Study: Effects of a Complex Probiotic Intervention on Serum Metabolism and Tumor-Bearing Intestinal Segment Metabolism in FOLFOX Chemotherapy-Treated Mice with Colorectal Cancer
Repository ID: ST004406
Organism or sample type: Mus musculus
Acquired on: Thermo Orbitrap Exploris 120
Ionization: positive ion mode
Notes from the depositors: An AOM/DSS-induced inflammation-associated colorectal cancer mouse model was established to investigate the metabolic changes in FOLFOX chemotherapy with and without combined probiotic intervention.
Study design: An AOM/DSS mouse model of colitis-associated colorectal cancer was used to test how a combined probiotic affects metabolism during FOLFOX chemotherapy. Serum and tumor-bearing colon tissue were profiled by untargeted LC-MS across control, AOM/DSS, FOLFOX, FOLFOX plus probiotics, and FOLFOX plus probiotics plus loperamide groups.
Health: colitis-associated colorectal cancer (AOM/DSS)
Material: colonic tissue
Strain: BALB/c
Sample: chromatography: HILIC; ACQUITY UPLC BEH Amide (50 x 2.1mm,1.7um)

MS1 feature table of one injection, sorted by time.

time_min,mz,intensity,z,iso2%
1.40,330.111,4.6e5,-,-
1.40,116.070,4.0e5,-,-
1.40,474.358,3.4e5,-,-
1.41,291.049,2.8e6,1,8
1.41,275.075,1.4e6,1,-
1.41,362.121,7.5e5,1,-
1.41,70.029,7.2e5,-,-
1.41,781.555,6.3e5,-,-
1.41,264.038,5.8e5,-,-
1.41,227.139,5.6e5,-,-
1.41,748.527,5.3e5,-,-
1.41,248.064,5.3e5,-,-
1.41,162.058,4.6e5,-,-
1.41,333.177,3.2e5,-,-
1.41,371.132,3.1e5,-,-
1.41,97.040,2.7e5,-,-
1.42,563.265,8.5e5,1,-
1.42,257.124,7.3e5,-,-
1.42,441.376,3.5e5,-,-
1.42,764.522,2.8e5,1,-
1.43,442.389,8.4e5,1,-
1.43,804.552,7.5e5,-,-
1.43,768.551,5.3e5,-,-
1.43,74.060,4.5e5,-,-
1.43,438.358,4.5e5,-,-
1.43,409.198,3.3e5,-,-
1.43,751.545,2.8e5,-,-
1.44,780.552,1.3e6,-,-
1.44,724.527,8.2e5,-,-
1.44,334.100,7.3e5,-,-
1.44,482.324,5.7e5,1,-
1.44,393.224,3.8e5,-,-
1.44,156.040,3.8e5,-,-
1.44,797.528,3.5e5,-,-
1.44,766.536,2.9e5,-,-
1.44,236.018,2.6e5,-,-
1.45,452.373,3.5e6,1,-
1.45,450.359,2.7e6,-,-
1.45,756.553,8.8e5,-,-
1.45,317.189,7.0e5,-,-
